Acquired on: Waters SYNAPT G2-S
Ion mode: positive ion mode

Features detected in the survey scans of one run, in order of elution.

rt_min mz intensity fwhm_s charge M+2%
20.75 820.700 4.0e2 23 - -
20.75 297.139 3.8e2 2 - -
20.76 361.351 4.0e2 33 - -
20.76 411.094 5.8e2 8 1 -
20.76 839.747 4.1e2 6 - -
20.77 178.055 5.8e2 11 - -
20.77 381.124 4.6e2 18 - -
20.77 281.143 4.6e2 30 - -
20.77 946.773 4.5e2 10 - -
20.77 238.020 4.4e2 8 - -
20.77 794.687 4.1e2 7 1 -
20.78 848.737 4.3e2 9 - -
20.78 973.776 4.1e2 7 - -
20.81 473.380 4.8e2 10 - -
20.86 317.075 4.8e2 10 - -
20.87 810.715 4.7e2 6 - -
20.87 395.048 4.2e2 17 - -
20.87 297.137 7.9e2 31 - -
20.87 427.062 6.1e2 12 - -
20.87 1080.311 4.3e2 8 - -
20.87 180.993 4.2e2 9 - -
20.87 117.999 4.1e2 4 - -
20.87 161.047 6.7e2 11 - -
20.87 444.154 6.2e2 3 - -
20.87 822.708 5.1e2 3 - -
20.87 796.692 4.9e2 7 - -
20.87 919.782 4.2e2 19 - -
20.88 814.747 5.5e2 5 - -
20.88 133.010 3.9e2 3 - -
20.89 255.221 4.2e2 12 - -
20.89 341.209 3.8e2 3 - -
20.90 361.355 4.0e2 8 - -
20.91 823.720 3.9e2 2 - -
20.92 244.113 6.5e2 3 - -
20.92 212.180 4.3e2 10 - -
20.92 231.100 6.1e2 1 - -
20.92 794.684 4.3e2 2 - -
20.92 169.140 6.1e2 16 - -
20.92 313.026 4.4e2 16 - -
20.93 796.698 6.4e2 9 - -
